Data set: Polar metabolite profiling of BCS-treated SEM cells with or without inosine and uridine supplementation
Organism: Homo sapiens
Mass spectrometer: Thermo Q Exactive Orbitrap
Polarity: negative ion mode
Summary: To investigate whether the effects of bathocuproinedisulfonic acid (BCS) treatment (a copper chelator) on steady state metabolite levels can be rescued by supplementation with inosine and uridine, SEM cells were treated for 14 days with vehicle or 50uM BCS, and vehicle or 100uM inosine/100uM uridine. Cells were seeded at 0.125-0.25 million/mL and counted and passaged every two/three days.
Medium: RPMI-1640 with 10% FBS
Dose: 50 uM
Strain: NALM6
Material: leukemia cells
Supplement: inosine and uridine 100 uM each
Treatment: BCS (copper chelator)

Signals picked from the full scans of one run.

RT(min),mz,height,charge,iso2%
8.58,406.009,4.2e6,1,-
8.58,390.081,3.7e6,1,-
8.58,323.062,2.2e6,-,-
8.60,111.010,4.2e6,-,-
8.60,229.977,2.7e6,-,-
8.62,408.059,2.4e6,-,-
8.64,199.983,2.2e6,-,-
8.65,214.049,4.1e6,-,-
8.65,138.021,2.6e6,-,-
8.67,368.055,4.2e6,-,-
8.69,197.987,4.6e7,1,-
8.69,174.965,3.2e6,-,-
8.71,503.054,7.7e7,1,8
8.71,153.998,4.1e7,-,-
8.71,304.061,3.6e7,1,4
8.71,307.065,4.3e6,-,-
8.73,506.058,1.0e7,1,9
8.75,87.009,8.4e6,-,-
8.77,675.072,5.2e6,1,11
8.79,171.008,1.4e8,1,-
8.81,347.039,9.0e7,1,3
8.81,343.020,3.3e7,1,-
8.81,355.024,2.0e6,-,-
8.83,75.009,7.0e6,1,-
8.83,78.959,2.9e6,-,-
8.85,363.033,6.0e6,1,-
8.85,175.087,2.5e6,-,-
8.87,435.078,9.7e6,1,4
8.87,566.979,3.8e6,-,-
8.88,75.009,7.6e6,1,-
8.92,128.037,5.3e6,-,-
8.94,374.041,4.9e6,-,-
8.94,89.024,2.1e6,-,-
8.96,117.021,5.2e6,-,-
8.96,319.031,2.5e6,1,-
8.98,75.009,5.7e6,-,-
9.00,375.038,1.8e7,1,-
9.00,87.009,9.2e6,-,-
9.02,393.048,1.1e7,1,-
9.02,392.052,2.8e6,-,-
9.04,426.022,6.1e6,1,-
9.08,367.052,2.5e7,-,-
9.08,331.048,3.2e6,1,-
9.10,385.062,1.5e7,1,-
9.10,257.981,7.2e6,1,12
9.11,117.021,5.4e7,1,1
9.11,606.074,8.4e6,1,6
9.13,339.057,7.4e6,1,5
9.13,365.053,5.3e6,-,-
9.15,87.009,2.5e7,-,-
9.15,73.029,2.5e6,-,-
9.17,85.029,4.7e6,-,-
9.19,361.018,4.0e6,1,-
9.19,94.981,3.8e6,-,-
9.19,381.045,2.9e6,1,-
9.21,426.955,5.1e6,1,8
9.23,83.014,3.0e6,-,-
9.25,341.073,4.0e6,1,-
9.27,135.031,7.1e6,-,-
9.27,89.024,2.9e6,-,-
9.29,391.032,2.5e7,1,-
9.29,165.041,1.2e7,1,-
9.29,390.036,6.7e6,-,-
9.29,523.072,2.4e6,1,-
9.31,347.040,3.5e7,1,2
9.31,408.047,1.4e7,-,-
9.31,425.003,2.1e6,1,-
9.31,695.090,2.0e6,1,-
9.33,147.031,1.3e8,1,1
9.33,209.031,5.4e7,1,2
9.33,87.009,4.0e7,1,1
9.33,401.057,2.3e7,1,4
9.33,111.010,1.7e7,1,-
9.33,383.047,1.5e7,-,-
9.33,99.009,1.2e7,-,-
9.33,85.029,8.2e6,1,-
9.33,539.066,8.1e6,1,-
9.33,557.078,5.5e6,1,-
9.33,75.009,4.4e6,-,-
9.34,191.021,1.5e8,1,1
9.34,409.043,5.5e7,1,4
9.34,419.068,1.8e7,1,4
9.34,426.057,1.0e7,-,-
9.34,101.025,9.6e6,-,-
9.36,129.021,1.0e8,1,-
9.36,427.054,3.8e7,1,4
9.36,71.014,2.6e6,1,-
9.38,111.010,1.9e7,-,-
9.38,83.014,3.8e6,-,-
9.38,384.050,2.2e6,-,-
9.40,101.025,1.0e7,1,-
9.42,75.009,1.4e7,1,-
9.42,105.020,4.5e6,-,-
9.44,277.943,1.6e7,1,9
9.46,207.015,2.4e7,1,2
9.46,163.026,2.3e7,1,1
9.48,424.041,4.8e6,-,-
9.52,127.005,2.8e6,-,-
9.56,425.038,1.9e7,1,-
9.56,407.027,1.9e7,1,-
9.56,406.031,4.9e6,-,-
9.61,96.970,1.1e7,-,-
9.61,259.022,2.1e6,1,-
9.63,245.971,2.1e6,1,-
9.65,128.037,3.4e6,-,-
9.71,257.981,5.1e6,1,15
9.73,105.020,9.0e6,-,-
9.75,127.005,2.4e6,-,-
9.77,395.027,6.5e6,1,4
9.79,333.027,6.4e6,1,3
9.79,351.038,6.4e6,1,2
9.79,377.017,6.0e6,1,-
9.79,319.012,5.9e6,1,3
9.79,275.021,5.1e6,1,3
9.79,177.005,2.0e6,1,-
9.79,363.002,2.0e6,1,6
9.81,133.016,8.0e7,1,1
9.81,105.020,9.6e6,1,-
9.81,349.022,8.4e6,1,3
9.81,115.005,8.1e6,1,-
9.81,348.026,2.1e6,-,-
9.85,179.057,2.6e7,1,1
9.85,94.981,4.0e6,-,-
9.85,168.992,3.1e6,-,-
9.92,99.009,2.6e6,-,-
9.94,393.012,9.5e6,1,4
9.94,136.034,4.5e6,-,-
9.94,170.995,3.4e6,1,-
9.94,392.016,2.5e6,-,-
9.96,94.981,4.3e6,-,-
9.96,127.005,2.3e6,-,-
10.06,425.027,9.3e6,1,-
10.06,117.021,2.7e6,1,-
10.08,423.022,2.7e8,-,-
10.08,135.037,3.6e6,-,-
10.10,437.019,3.6e6,1,-
10.10,135.036,2.7e6,-,-
10.12,207.015,1.1e8,1,2
10.12,565.048,4.8e6,1,7
10.12,415.037,4.5e6,1,-
10.14,135.031,4.9e8,1,1
10.14,424.026,3.7e7,-,-
10.14,75.009,4.1e6,-,-
10.14,456.993,3.3e6,1,-
10.14,117.021,2.9e6,-,-
10.16,422.026,6.5e7,-,-
10.18,89.024,2.3e6,-,-
10.21,263.475,4.6e6,2,-
10.23,735.982,3.0e6,-,-
10.25,505.988,2.0e7,1,4
10.27,527.957,5.4e6,1,-
10.31,380.064,2.4e6,-,-
10.33,378.036,3.4e6,-,-
10.37,379.033,1.3e7,1,3
10.37,136.034,1.2e7,-,-
10.37,363.038,7.9e6,1,4
10.37,133.016,2.7e6,-,-
10.37,362.041,2.2e6,-,-
10.39,257.981,4.3e6,1,16
10.39,306.985,4.0e6,1,9
10.39,396.960,3.3e6,1,-
10.47,129.021,4.3e6,-,-
10.56,136.034,7.2e6,-,-
10.62,334.010,2.2e6,-,-
10.64,119.000,9.4e6,1,1
10.64,335.006,8.2e6,1,2
10.74,94.981,4.0e6,-,-
10.76,335.043,6.4e6,1,-
10.78,136.034,4.6e6,-,-
10.84,129.021,3.4e6,-,-
10.89,425.038,1.4e7,1,3
10.89,88.988,1.3e7,-,-
10.89,424.041,3.3e6,-,-
10.91,165.041,1.8e7,1,1
10.91,209.031,1.1e7,1,2
10.91,267.036,3.1e6,1,3
10.93,427.054,2.7e6,1,-
10.99,304.996,8.7e6,1,2
10.99,303.999,2.3e6,-,-
11.01,307.011,8.1e6,1,3
11.01,306.015,2.1e6,-,-
11.05,88.988,5.9e7,1,-
11.05,220.940,9.1e6,1,4
11.05,148.956,2.5e6,-,-
11.07,298.917,3.0e6,-,-
11.15,129.021,2.8e6,-,-
11.17,88.988,5.2e7,-,-
11.23,96.960,3.6e6,-,-
11.25,205.000,4.4e6,1,2
11.25,129.021,2.8e6,-,-
11.33,96.960,4.4e6,-,-
11.34,409.043,6.7e6,1,-
11.44,191.021,2.7e7,1,1
11.44,482.961,1.4e7,1,3
11.44,391.033,4.4e6,1,3
11.44,504.930,3.7e6,1,16
11.44,251.962,2.4e6,2,-
11.46,154.016,6.1e6,1,-
11.46,129.021,3.9e6,-,-
11.54,338.989,1.5e7,1,3
